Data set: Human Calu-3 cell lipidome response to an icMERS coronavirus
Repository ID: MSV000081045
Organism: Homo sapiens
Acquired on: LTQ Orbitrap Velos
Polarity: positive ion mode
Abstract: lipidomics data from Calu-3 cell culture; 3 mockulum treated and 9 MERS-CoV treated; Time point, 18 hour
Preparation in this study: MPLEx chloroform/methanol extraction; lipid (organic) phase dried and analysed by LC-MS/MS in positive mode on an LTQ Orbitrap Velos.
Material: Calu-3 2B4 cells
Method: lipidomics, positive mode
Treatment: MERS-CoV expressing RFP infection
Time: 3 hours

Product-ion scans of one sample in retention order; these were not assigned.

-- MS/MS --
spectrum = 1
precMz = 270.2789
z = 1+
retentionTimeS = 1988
peak_mz | I
69.0949 | 5
96.1233 | 4
138.0149 | 6
139.1261 | 10
156.1310 | 4
164.0690 | 5
178.1909 | 5
182.1696 | 5
195.1153 | 4
196.1890 | 7
207.0864 | 21
211.1396 | 4
214.2423 | 4
222.2018 | 5
225.1912 | 4
226.0980 | 4
227.1438 | 6
228.1552 | 6
234.2165 | 7
235.1740 | 34
252.2410 | 76
253.1621 | 100

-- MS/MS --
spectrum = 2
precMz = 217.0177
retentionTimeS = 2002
peak_mz | I
72.0509 | 2
111.1528 | 7
114.0840 | 5
115.0890 | 4
116.1013 | 3
121.0466 | 1
129.0307 | 6
130.0552 | 2
132.9225 | 2
135.1494 | 7
155.1389 | 32
156.0019 | 1
157.0808 | 100
157.9103 | 5
159.0820 | 4
161.1137 | 8
173.0592 | 57
176.0614 | 15
183.0204 | 1
189.1320 | 6
199.0171 | 47
207.1945 | 3

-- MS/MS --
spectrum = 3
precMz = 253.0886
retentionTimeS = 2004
peak_mz | I
59.0106 | 26
83.0669 | 6
123.0896 | 5
133.0360 | 5
138.0745 | 4
139.1084 | 5
147.1129 | 4
169.0383 | 5
175.1454 | 7
177.1060 | 5
179.1693 | 6
181.1266 | 4
192.9685 | 49
194.9999 | 63
196.1589 | 16
197.0132 | 5
207.2209 | 10
210.9885 | 74
217.1978 | 16
225.1545 | 4
235.1590 | 100
236.2002 | 21

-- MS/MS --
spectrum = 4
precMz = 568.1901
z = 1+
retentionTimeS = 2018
peak_mz | I
297.3659 | 1
354.9959 | 2
368.3299 | 1
371.1425 | 41
483.1256 | 1
484.0470 | 2
503.1527 | 2
507.5179 | 2
508.4803 | 2
509.4182 | 3
510.5937 | 2
518.1124 | 3
519.1212 | 100
523.2983 | 1
533.4631 | 2
549.5533 | 6
550.5007 | 8
551.4213 | 6

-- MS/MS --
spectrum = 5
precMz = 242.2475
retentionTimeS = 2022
peak_mz | I
98.0910 | 13
102.1293 | 18
110.1431 | 7
124.9262 | 10
126.0275 | 7
155.1127 | 10
160.0294 | 9
179.1136 | 8
182.1816 | 25
183.1688 | 16
184.1847 | 22
186.0936 | 8
187.0690 | 19
196.2004 | 19
197.1169 | 17
200.1204 | 20
201.1107 | 7
206.2445 | 9
214.2419 | 8
219.8568 | 9
224.1590 | 100
225.2179 | 84

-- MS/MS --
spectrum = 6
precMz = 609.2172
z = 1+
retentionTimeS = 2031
peak_mz | I
184.0183 | 10
307.2281 | 8
355.1078 | 42
393.1880 | 7
415.4100 | 11
491.0025 | 9
512.7956 | 7
523.9976 | 11
525.1885 | 11
537.3322 | 14
549.2776 | 27
550.5906 | 11
551.4740 | 39
552.3984 | 13
553.5087 | 18
565.2012 | 12
574.4095 | 9
577.6394 | 11
579.9658 | 8
590.6077 | 30
591.4754 | 100
592.4370 | 63

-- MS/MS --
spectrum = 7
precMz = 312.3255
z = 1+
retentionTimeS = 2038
peak_mz | I
95.0267 | 9
102.0559 | 10
111.0072 | 8
116.0664 | 9
135.1384 | 6
144.1224 | 6
165.0846 | 11
179.1841 | 6
223.2484 | 6
226.8943 | 10
252.1506 | 7
253.1615 | 9
254.0257 | 10
257.2327 | 11
267.1366 | 8
270.1795 | 8
275.2941 | 8
276.3162 | 19
277.2539 | 38
293.6808 | 18
294.3424 | 100
295.3304 | 76

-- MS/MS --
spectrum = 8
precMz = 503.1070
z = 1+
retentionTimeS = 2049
peak_mz | I
128.9533 | 4
147.0656 | 36
149.0449 | 100
167.0558 | 15
195.1018 | 3
219.1857 | 3
221.0846 | 28
239.0966 | 6
254.9466 | 2
281.0512 | 88
299.0617 | 64
326.9655 | 35
341.0173 | 18
344.9765 | 40
348.3627 | 19
349.2233 | 2
359.0280 | 12
372.8904 | 2
383.7779 | 2
399.0011 | 3
415.0371 | 12

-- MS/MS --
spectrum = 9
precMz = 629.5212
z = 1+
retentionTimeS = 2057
peak_mz | I
98.0960 | 3
128.9537 | 2
140.1072 | 7
350.8710 | 6
363.2742 | 15
368.8809 | 5
388.2826 | 8
431.3370 | 92
444.3446 | 3
452.9742 | 10
453.9733 | 2
461.3345 | 7
475.3991 | 50
487.3982 | 10
500.4079 | 5
517.3975 | 60
543.4622 | 23
555.4596 | 4
556.4631 | 3
557.4772 | 4
614.5016 | 5
629.5220 | 100

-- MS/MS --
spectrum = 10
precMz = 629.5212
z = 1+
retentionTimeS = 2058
peak_mz | I
364.2667 | 5
365.3506 | 1
431.3214 | 23
432.3445 | 2
444.4046 | 1
461.4312 | 6
462.4350 | 1
475.4994 | 8
476.5270 | 4
487.4193 | 8
500.5096 | 2
502.4916 | 1
517.4105 | 100
518.4699 | 23
543.4600 | 18
544.5989 | 5
573.4951 | 3
586.9382 | 1
599.5544 | 2
611.4625 | 3
612.5632 | 3
614.5300 | 2

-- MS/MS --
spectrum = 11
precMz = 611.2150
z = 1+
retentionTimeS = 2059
peak_mz | I
311.3049 | 12
355.1003 | 75
356.1548 | 100
372.1710 | 22
378.2730 | 10
381.3607 | 12
428.3562 | 12
449.3445 | 11
526.8724 | 23
534.7814 | 11
550.8268 | 11
552.9933 | 45
553.6890 | 33
555.5471 | 14
567.2110 | 11
569.5146 | 17
571.3613 | 11
575.7452 | 17
579.9460 | 20
592.7410 | 50
593.5417 | 92
594.4669 | 24

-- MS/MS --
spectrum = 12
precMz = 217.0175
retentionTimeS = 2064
peak_mz | I
72.9568 | 2
99.1075 | 2
111.1482 | 2
112.9912 | 2
115.0502 | 11
121.0324 | 3
129.0996 | 9
135.1277 | 3
155.0443 | 54
157.1106 | 100
158.0607 | 30
159.1836 | 5
173.0749 | 68
174.1677 | 2
175.1478 | 7
175.9938 | 31
181.0912 | 2
185.1653 | 5
189.1272 | 5
192.1044 | 3
199.0584 | 63
200.0974 | 6

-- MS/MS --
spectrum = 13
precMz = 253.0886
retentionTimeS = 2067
peak_mz | I
92.1204 | 9
108.9267 | 40
116.9680 | 41
132.9629 | 17
138.1275 | 19
139.1111 | 13
150.9562 | 13
155.8277 | 8
168.9843 | 100
178.1589 | 12
193.0019 | 13
195.0363 | 14
196.1695 | 92
211.0331 | 13
229.9239 | 29
235.2471 | 10
236.2004 | 15
239.9194 | 27

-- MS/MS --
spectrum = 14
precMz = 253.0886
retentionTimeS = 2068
peak_mz | I
83.0913 | 4
123.0953 | 8
137.1474 | 5
138.1175 | 10
139.0930 | 4
153.1364 | 4
155.0916 | 4
165.2098 | 5
169.0218 | 6
177.1486 | 4
179.1720 | 6
193.0747 | 36
195.0393 | 53
196.2070 | 20
197.2183 | 7
207.2250 | 12
211.0192 | 75
211.8238 | 4
217.2324 | 12
218.1582 | 4
225.2404 | 3
235.2058 | 100

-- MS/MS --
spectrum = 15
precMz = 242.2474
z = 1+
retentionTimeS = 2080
peak_mz | I
87.9923 | 5
102.0861 | 17
128.0826 | 6
142.1050 | 7
149.0839 | 5
153.9521 | 5
164.0943 | 5
165.0799 | 6
169.0296 | 5
170.1173 | 7
171.0807 | 5
182.0823 | 30
196.2315 | 6
197.1849 | 11
199.0641 | 9
200.1519 | 8
201.0769 | 15
206.2039 | 10
207.2107 | 18
224.1047 | 86
225.1018 | 100
226.1877 | 14

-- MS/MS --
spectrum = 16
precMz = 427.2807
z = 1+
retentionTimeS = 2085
peak_mz | I
111.0882 | 8
128.8928 | 19
147.1724 | 6
185.0670 | 15
217.2551 | 6
249.1565 | 5
255.2445 | 5
269.1670 | 100
269.8763 | 6
287.2607 | 30
295.2236 | 7
301.1662 | 7
315.2468 | 23
329.2794 | 13
353.2756 | 9
367.2419 | 15
368.2190 | 5
369.3669 | 9
383.0889 | 5
391.4782 | 5
409.3270 | 70
410.4360 | 19

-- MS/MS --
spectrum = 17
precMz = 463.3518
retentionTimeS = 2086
peak_mz | I
291.3435 | 4
323.1754 | 5
335.1987 | 3
351.2171 | 3
363.0126 | 5
364.6640 | 3
375.3601 | 4
378.3361 | 4
379.3333 | 6
381.0896 | 7
385.3282 | 3
389.3784 | 5
393.4177 | 4
403.2868 | 19
405.3878 | 4
407.2947 | 5
416.4360 | 3
417.4307 | 7
427.3495 | 7
445.4010 | 75
446.3911 | 27
463.3485 | 100

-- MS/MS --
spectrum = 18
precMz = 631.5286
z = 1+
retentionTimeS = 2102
peak_mz | I
140.1074 | 5
363.2743 | 5
364.2781 | 8
389.2885 | 3
431.3372 | 8
432.3402 | 25
433.3424 | 17
454.9738 | 3
475.3997 | 12
476.4029 | 40
477.4057 | 21
501.4119 | 3
502.4179 | 4
517.3946 | 3
518.4017 | 21
519.4037 | 23
544.4653 | 7
545.4681 | 9
557.4735 | 3
558.4803 | 6
559.4893 | 4
631.5301 | 100

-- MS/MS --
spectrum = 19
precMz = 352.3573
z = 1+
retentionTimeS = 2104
peak_mz | I
88.0375 | 90
89.0269 | 32
137.1250 | 19
166.8650 | 14
184.2331 | 26
198.1532 | 34
199.2094 | 28
212.2259 | 20
226.1445 | 19
227.2501 | 20
240.2765 | 22
247.2417 | 33
248.2260 | 49
255.2540 | 39
265.2788 | 26
269.3343 | 35
283.2804 | 23
293.2911 | 17
297.3122 | 61
317.2620 | 29
335.3004 | 100
336.3898 | 13

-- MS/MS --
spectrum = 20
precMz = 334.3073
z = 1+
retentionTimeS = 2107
peak_mz | I
91.1102 | 13
97.0922 | 13
122.9638 | 16
163.0665 | 13
222.2165 | 11
232.2250 | 24
235.1560 | 15
236.2293 | 32
238.1994 | 21
245.0849 | 13
247.0909 | 13
249.8975 | 18
262.1987 | 13
264.1151 | 13
274.1431 | 23
276.0891 | 21
289.2360 | 12
290.1912 | 16
292.0064 | 22
306.3241 | 18
316.3050 | 100
317.2609 | 74

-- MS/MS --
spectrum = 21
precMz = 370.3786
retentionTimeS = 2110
peak_mz | I
81.0432 | 4
122.0307 | 3
124.0601 | 4
194.9889 | 24
268.7598 | 6
288.9690 | 4
295.1098 | 6
296.2152 | 6
310.2740 | 12
311.1536 | 9
312.2232 | 4
324.3682 | 3
328.1384 | 8
328.9814 | 85
334.3422 | 10
335.3324 | 8
340.3205 | 4
342.3423 | 4
352.3444 | 100
353.2448 | 37
355.0139 | 69
362.3464 | 3

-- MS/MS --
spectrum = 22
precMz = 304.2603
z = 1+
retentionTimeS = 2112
peak_mz | I
109.0011 | 5
122.0577 | 5
164.9651 | 13
180.9932 | 6
203.1111 | 8
220.9722 | 10
222.0147 | 5
223.8947 | 6
228.9751 | 5
234.2605 | 5
244.0849 | 14
245.0584 | 25
247.0775 | 9
258.2258 | 6
259.2661 | 8
262.2722 | 15
263.0816 | 12
269.3198 | 5
281.1774 | 6
286.0865 | 30
287.2230 | 100
304.2588 | 53

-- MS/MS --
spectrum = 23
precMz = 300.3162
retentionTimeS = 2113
peak_mz | I
150.9370 | 9
164.1721 | 7
187.2249 | 7
192.0360 | 15
199.1550 | 10
201.0948 | 21
215.1463 | 12
216.0969 | 11
217.2421 | 10
228.1972 | 36
230.2859 | 17
239.1838 | 9
240.1979 | 29
241.0694 | 18
244.2594 | 8
254.2253 | 7
258.1694 | 9
264.3231 | 12
265.2967 | 13
272.1940 | 9
282.1752 | 84
283.1840 | 100

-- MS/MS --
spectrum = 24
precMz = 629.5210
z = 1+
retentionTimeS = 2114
peak_mz | I
363.2747 | 2
364.2822 | 1
388.2832 | 1
431.3375 | 22
444.3450 | 1
461.3354 | 3
475.3997 | 7
487.3997 | 3
500.4066 | 1
517.3982 | 41
543.4624 | 8
555.4634 | 1
556.4695 | 1
557.4777 | 1
614.5009 | 2
629.5234 | 100

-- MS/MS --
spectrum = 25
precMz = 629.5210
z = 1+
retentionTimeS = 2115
peak_mz | I
364.2771 | 4
431.3518 | 21
461.3462 | 5
475.4136 | 5
487.4120 | 8
500.4203 | 2
517.3984 | 100
543.4705 | 15
573.4560 | 1
599.5493 | 2
614.4723 | 1

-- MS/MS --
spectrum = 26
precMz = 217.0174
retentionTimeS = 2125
peak_mz | I
110.9612 | 7
112.9427 | 2
114.0961 | 2
118.9370 | 2
120.8802 | 2
129.1042 | 2
130.1231 | 4
135.1237 | 6
147.1672 | 2
148.8508 | 2
155.0804 | 49
156.0306 | 2
157.0705 | 100
158.0280 | 11
159.1667 | 3
161.1335 | 5
173.1004 | 47
175.8457 | 30
189.1763 | 10
189.9408 | 2
195.9930 | 2
199.1299 | 33

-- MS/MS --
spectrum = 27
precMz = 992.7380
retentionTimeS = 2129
peak_mz | I
241.1699 | 11
259.1569 | 10
277.2101 | 55
295.2239 | 56
333.2367 | 22
351.2719 | 38
489.4512 | 11
507.4730 | 11
515.5482 | 39
517.5020 | 19
533.5068 | 28
535.4069 | 32
553.5158 | 16
561.5214 | 11
627.5453 | 75
645.5375 | 100
663.5634 | 24
811.7383 | 17
829.6934 | 10
921.8055 | 12
939.8570 | 10
975.8568 | 17

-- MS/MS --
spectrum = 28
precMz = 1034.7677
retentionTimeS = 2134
peak_mz | I
337.9240 | 12
407.3652 | 17
555.2737 | 15
624.4401 | 14
675.2061 | 17
792.6039 | 19
840.4750 | 21
949.5560 | 73
950.4741 | 31
962.5955 | 26
963.7009 | 21
975.0228 | 39
976.9538 | 18
977.9970 | 17
978.7914 | 13
983.2960 | 18
992.6221 | 13
997.8948 | 40
998.9050 | 21
1015.4063 | 36
1017.3408 | 100
1024.8790 | 18

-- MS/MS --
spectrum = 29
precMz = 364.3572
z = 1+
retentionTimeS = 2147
peak_mz | I
100.0910 | 15
128.0115 | 1
168.1923 | 2
182.1886 | 2
196.2188 | 2
238.1471 | 2
247.2208 | 6
252.2473 | 3
265.2655 | 4
266.2595 | 3
280.2150 | 2
282.2650 | 14
283.1436 | 2
294.3612 | 2
304.2762 | 2
322.3399 | 3
329.2911 | 3
334.4064 | 4
346.3022 | 6
347.3181 | 10
348.1552 | 1
364.3542 | 100

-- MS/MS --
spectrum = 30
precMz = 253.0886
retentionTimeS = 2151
peak_mz | I
95.0702 | 4
100.0508 | 3
110.9436 | 4
127.0642 | 3
129.0958 | 3
138.1820 | 6
151.0770 | 9
168.9694 | 6
175.0327 | 4
179.0916 | 7
183.1145 | 3
193.0058 | 43
194.1052 | 3
195.0559 | 69
196.2207 | 22
207.1940 | 16
209.1194 | 4
211.0103 | 80
217.2168 | 15
218.2126 | 5
235.1967 | 100
236.2282 | 20

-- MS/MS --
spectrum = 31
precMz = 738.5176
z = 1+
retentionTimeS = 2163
peak_mz | I
124.9999 | 5
184.0733 | 100
185.0770 | 27
186.0778 | 11

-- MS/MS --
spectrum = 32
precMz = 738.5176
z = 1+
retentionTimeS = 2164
peak_mz | I
183.9453 | 100
185.0230 | 37
185.9860 | 17
479.3591 | 1
548.1777 | 1
577.4650 | 1
597.5211 | 3
651.7110 | 2
653.5330 | 5
678.3995 | 1
679.4553 | 2
680.5507 | 1
681.5633 | 1
694.4141 | 1
703.5339 | 1
720.4238 | 7
721.6022 | 2

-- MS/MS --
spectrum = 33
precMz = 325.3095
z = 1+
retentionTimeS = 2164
peak_mz | I
95.0854 | 9
97.1012 | 8
103.0751 | 3
109.1012 | 8
111.1170 | 4
123.1168 | 7
125.0966 | 2
135.1170 | 3
137.1328 | 4
139.1120 | 3
149.1325 | 2
151.1479 | 2
153.1275 | 2
233.2256 | 2
235.2422 | 2
251.2369 | 2
253.2529 | 17
264.9861 | 2
265.9893 | 3
271.2634 | 89
289.2903 | 2
325.3080 | 100

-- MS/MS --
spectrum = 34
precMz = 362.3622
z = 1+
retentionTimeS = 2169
peak_mz | I
132.9924 | 11
165.1501 | 8
177.1729 | 13
219.1192 | 10
250.1938 | 15
275.8222 | 7
277.0139 | 17
278.3065 | 9
281.0083 | 20
302.2109 | 25
303.1176 | 18
307.1368 | 22
313.3615 | 16
317.2653 | 9
318.3973 | 10
321.0679 | 11
327.0364 | 9
331.3597 | 8
334.2720 | 9
344.3600 | 58
345.3297 | 100
362.3568 | 56

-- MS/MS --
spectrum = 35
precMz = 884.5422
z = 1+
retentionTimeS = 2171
peak_mz | I
540.1759 | 13
603.2961 | 14
685.7546 | 29
699.7750 | 13
737.1450 | 14
738.6489 | 13
745.6891 | 11
781.2566 | 12
782.7618 | 17
797.7392 | 100
798.5086 | 22
799.5309 | 31
802.3282 | 11
810.7240 | 21
825.7338 | 15
826.8245 | 13
848.4390 | 17
849.6829 | 12
853.2407 | 22
866.6297 | 48
867.4878 | 43
875.7524 | 23

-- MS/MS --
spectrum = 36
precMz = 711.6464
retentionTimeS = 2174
peak_mz | I
311.3546 | 11
366.9371 | 23
490.1188 | 10
532.4968 | 12
570.6699 | 12
587.4756 | 10
593.1851 | 24
614.4324 | 14
626.4293 | 16
627.1262 | 17
637.5128 | 10
651.3264 | 46
652.3348 | 17
653.4108 | 100
654.5311 | 23
667.4711 | 14
668.4182 | 13
675.3384 | 22
692.9020 | 16
693.5201 | 41
694.5250 | 30
695.4585 | 13

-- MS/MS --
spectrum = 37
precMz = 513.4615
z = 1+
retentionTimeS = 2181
peak_mz | I
235.0469 | 6
267.1549 | 5
345.1470 | 5
383.2893 | 7
402.2211 | 8
428.0017 | 14
428.9760 | 20
437.2665 | 7
439.3407 | 10
441.4370 | 6
451.3719 | 7
453.2568 | 18
454.8372 | 41
458.3853 | 52
470.1648 | 7
477.3025 | 17
478.4555 | 6
482.5044 | 8
484.2529 | 6
485.3581 | 5
495.2266 | 83
496.4545 | 100

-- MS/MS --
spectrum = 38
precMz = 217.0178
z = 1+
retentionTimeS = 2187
peak_mz | I
72.0618 | 2
83.0802 | 3
111.0108 | 6
114.9771 | 2
121.0128 | 1
128.9885 | 6
130.0745 | 2
135.0706 | 5
147.1836 | 5
150.9837 | 2
155.0299 | 55
157.0408 | 100
158.0247 | 14
161.1028 | 3
173.0064 | 79
173.9153 | 7
175.2219 | 5
176.0571 | 20
185.1968 | 1
198.1489 | 6
199.0644 | 58
200.1731 | 10

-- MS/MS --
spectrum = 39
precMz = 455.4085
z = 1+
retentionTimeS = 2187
peak_mz | I
97.1004 | 45
111.1164 | 36
128.0603 | 27
128.9536 | 53
217.2090 | 35
238.9992 | 68
271.1024 | 32
293.8504 | 32
301.7981 | 30
306.1129 | 32
347.3276 | 41
352.8677 | 100
370.8777 | 65

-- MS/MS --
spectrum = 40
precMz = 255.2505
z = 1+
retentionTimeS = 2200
peak_mz | I
97.1030 | 2
123.1143 | 2
125.1065 | 3
128.0963 | 4
135.0031 | 2
137.0576 | 3
138.1269 | 2
142.0564 | 3
150.1100 | 3
157.1470 | 3
164.0834 | 3
170.1146 | 3
171.0590 | 3
181.1541 | 3
184.1126 | 3
195.1256 | 11
199.1758 | 3
209.2169 | 3
219.1517 | 14
220.1492 | 58
237.1741 | 38
238.1874 | 100

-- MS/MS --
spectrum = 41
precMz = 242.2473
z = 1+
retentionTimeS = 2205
peak_mz | I
98.9835 | 7
109.1335 | 6
123.0688 | 9
125.0468 | 7
128.0986 | 11
135.0546 | 7
143.1023 | 6
147.0922 | 6
168.1635 | 12
170.1390 | 7
182.0637 | 30
183.0616 | 9
196.0282 | 5
200.1094 | 8
201.1408 | 8
206.2487 | 18
207.0912 | 18
214.2629 | 10
224.1413 | 100
225.2120 | 88
226.1909 | 12
227.0289 | 6

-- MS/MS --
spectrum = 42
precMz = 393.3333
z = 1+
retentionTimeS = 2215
peak_mz | I
109.1167 | 4
113.1487 | 4
137.0767 | 6
151.0560 | 8
165.1191 | 6
167.0611 | 4
177.1125 | 5
253.1596 | 4
277.2383 | 7
280.1929 | 4
281.1651 | 9
293.1967 | 4
308.8072 | 7
333.2952 | 13
335.1447 | 9
337.2011 | 6
347.2748 | 7
349.0540 | 6
357.4255 | 14
365.3310 | 4
375.2927 | 100
376.2398 | 12

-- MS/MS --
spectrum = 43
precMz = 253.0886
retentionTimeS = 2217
peak_mz | I
59.0778 | 21
99.1285 | 5
123.1414 | 7
137.1477 | 7
138.1061 | 5
139.1345 | 5
169.0415 | 9
174.8188 | 7
177.1264 | 6
178.2138 | 5
192.9594 | 56
194.1388 | 6
194.9928 | 69
196.0732 | 22
207.1651 | 13
210.9908 | 71
217.2075 | 30
218.1733 | 7
225.0075 | 7
235.1585 | 100
236.1761 | 24
236.9716 | 4

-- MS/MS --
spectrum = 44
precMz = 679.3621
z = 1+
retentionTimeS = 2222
peak_mz | I
184.0556 | 12
391.6991 | 9
463.4991 | 9
475.3836 | 10
565.4915 | 9
567.4893 | 13
577.5948 | 18
591.7163 | 11
594.2729 | 12
595.3110 | 11
597.6094 | 9
601.5379 | 10
603.4742 | 13
618.1259 | 14
619.6551 | 14
620.9116 | 17
621.5905 | 46
623.4384 | 12
660.7041 | 42
661.6603 | 94
662.6464 | 100
671.0204 | 9

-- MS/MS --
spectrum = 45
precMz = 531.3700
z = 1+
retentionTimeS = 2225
peak_mz | I
332.9558 | 8
343.1983 | 7
371.4346 | 12
429.3316 | 17
443.5014 | 7
447.0509 | 17
449.5161 | 9
455.9972 | 11
459.5498 | 10
468.7273 | 13
470.7761 | 15
471.4842 | 22
473.4155 | 18
475.5059 | 16
486.8860 | 7
487.5612 | 23
488.4611 | 29
489.3542 | 9
495.4686 | 21
496.5667 | 13
513.4288 | 100
514.5046 | 18

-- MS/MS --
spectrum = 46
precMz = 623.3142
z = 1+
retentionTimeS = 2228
peak_mz | I
147.1170 | 6
148.1204 | 3
189.1641 | 2
190.1677 | 2
223.0520 | 2
239.0468 | 2
244.9977 | 6
279.1156 | 1
295.1096 | 3
296.1130 | 2
321.0292 | 2
352.1759 | 1
377.0918 | 5
378.0948 | 5
433.1543 | 32
434.1575 | 50
435.1596 | 12
510.1877 | 2
566.2508 | 2
623.3171 | 100

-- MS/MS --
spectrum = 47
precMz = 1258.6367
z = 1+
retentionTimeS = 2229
peak_mz | I
638.3577 | 27
708.6084 | 22
844.6125 | 14
872.6163 | 18
888.6995 | 17
897.0829 | 8
915.3705 | 20
946.9513 | 12
1011.0189 | 14
1114.8757 | 13
1115.6475 | 24
1118.8724 | 7
1156.6212 | 38
1160.5811 | 19
1173.5664 | 61
1192.0660 | 4
1199.5358 | 26
1216.4095 | 16
1227.5067 | 9
1240.6138 | 100

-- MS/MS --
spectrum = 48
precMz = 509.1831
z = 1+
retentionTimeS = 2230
peak_mz | I
223.0253 | 16
241.0261 | 2
279.1098 | 10
297.1154 | 2
397.0932 | 6
453.1325 | 100
453.7838 | 3
509.1865 | 9

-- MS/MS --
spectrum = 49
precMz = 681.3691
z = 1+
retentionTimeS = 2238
peak_mz | I
184.0492 | 4
261.1029 | 3
297.2324 | 3
441.2937 | 4
519.4125 | 3
551.4181 | 3
566.8734 | 4
583.4468 | 5
596.3435 | 5
604.8569 | 3
609.3981 | 3
618.1489 | 3
621.4090 | 100
622.3896 | 38
623.5628 | 6
625.5305 | 3
637.5707 | 3
639.4584 | 7
646.4998 | 3
662.6467 | 13
663.6642 | 16
664.7919 | 4

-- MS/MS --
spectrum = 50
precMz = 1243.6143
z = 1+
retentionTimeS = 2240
peak_mz | I
433.1415 | 1
509.2803 | 5
510.2712 | 3
565.4001 | 1
566.4032 | 2
621.2708 | 64
622.3511 | 100
623.3449 | 70
1163.3582 | 1
1221.7689 | 1
1224.8165 | 2
1225.9611 | 2
1234.8778 | 2

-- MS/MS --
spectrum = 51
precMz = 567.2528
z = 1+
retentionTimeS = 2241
peak_mz | I
159.0811 | 7
215.1433 | 13
216.1465 | 14
217.1495 | 7
223.0520 | 16
224.0553 | 16
271.2067 | 12
272.2094 | 14
273.2122 | 10
279.1137 | 11
280.1178 | 18
281.1192 | 12
336.1799 | 6
337.1819 | 5
377.0917 | 22
378.0947 | 38
379.0968 | 12
454.1270 | 15
455.1291 | 27
510.1880 | 20
511.1915 | 57
567.2539 | 100

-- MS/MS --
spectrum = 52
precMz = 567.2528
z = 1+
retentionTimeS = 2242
peak_mz | I
215.0563 | 2
216.0730 | 2
242.1209 | 2
243.1314 | 2
271.1485 | 3
272.1547 | 4
273.1608 | 4
279.1731 | 2
280.1498 | 3
281.0649 | 2
335.1534 | 5
336.1872 | 6
337.1894 | 7
377.0575 | 2
378.0894 | 2
454.1326 | 3
455.1365 | 5
509.4261 | 4
510.2573 | 36
511.2007 | 100
511.8535 | 3
549.5509 | 1

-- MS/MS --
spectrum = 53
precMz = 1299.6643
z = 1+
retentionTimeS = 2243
peak_mz | I
350.0419 | 31
678.5082 | 26
723.3535 | 39
795.7058 | 73
877.9783 | 59
881.6373 | 66
912.5452 | 49
947.3111 | 48
1006.1031 | 61
1017.8069 | 84
1029.3679 | 21
1055.8986 | 56
1093.4528 | 68
1114.6315 | 52
1172.3190 | 33
1187.3732 | 80
1196.1476 | 70
1212.4191 | 51
1241.6769 | 34
1243.5511 | 94
1268.6378 | 100
1281.8887 | 70

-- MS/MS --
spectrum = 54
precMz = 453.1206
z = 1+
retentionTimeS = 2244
peak_mz | I
223.0685 | 28
241.0757 | 4
279.1507 | 8
297.1570 | 2
397.1346 | 100
435.4151 | 1

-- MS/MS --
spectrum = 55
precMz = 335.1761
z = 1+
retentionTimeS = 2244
peak_mz | I
159.1062 | 1
197.1809 | 1
205.0247 | 4
213.1408 | 5
215.1206 | 7
223.0071 | 21
231.2248 | 2
243.1572 | 40
249.1441 | 2
253.2819 | 2
255.1499 | 2
269.2066 | 1
271.1906 | 28
277.1548 | 12
279.0930 | 100
279.9419 | 1
281.1001 | 5
283.1142 | 4
295.2251 | 3
305.2204 | 2
317.2227 | 5

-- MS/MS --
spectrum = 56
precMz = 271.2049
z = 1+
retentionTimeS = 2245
peak_mz | I
57.0745 | 2
120.9984 | 7
131.1338 | 1
145.1554 | 1
157.0757 | 1
159.0329 | 39
197.1598 | 1
201.1724 | 2
211.0634 | 1
213.1234 | 5
215.1088 | 100
215.8549 | 3
229.2093 | 3
241.1736 | 1
253.2061 | 4

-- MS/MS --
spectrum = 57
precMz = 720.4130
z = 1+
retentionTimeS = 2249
peak_mz | I
184.0236 | 11
364.4194 | 1
565.4756 | 2
579.6978 | 2
605.6268 | 2
621.3941 | 100
660.4526 | 2
702.0182 | 2
702.8364 | 3

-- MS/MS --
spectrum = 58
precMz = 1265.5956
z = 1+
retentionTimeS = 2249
peak_mz | I
100.9855 | 3
138.1823 | 2
143.8839 | 3
191.9769 | 3
194.9034 | 3
204.8937 | 3
247.1183 | 3
291.8387 | 3
387.8996 | 2
474.3172 | 3
492.0786 | 3
511.2598 | 2
532.8245 | 3
605.6892 | 3
628.6819 | 3
643.2921 | 57
644.2959 | 100
645.2986 | 56
867.2127 | 3
868.2012 | 3
1030.0902 | 4
1158.1531 | 3

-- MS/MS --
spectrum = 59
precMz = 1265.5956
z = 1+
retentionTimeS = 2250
peak_mz | I
643.3772 | 59
644.3961 | 100
645.3729 | 59

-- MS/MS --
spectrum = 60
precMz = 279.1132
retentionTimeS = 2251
peak_mz | I
149.0262 | 2
159.0560 | 4
187.0774 | 6
193.0580 | 3
197.1880 | 4
199.1041 | 1
205.0038 | 16
213.0866 | 2
215.0707 | 36
220.9977 | 3
222.9861 | 100
225.0469 | 3
243.1687 | 1
261.1397 | 7
262.1888 | 3
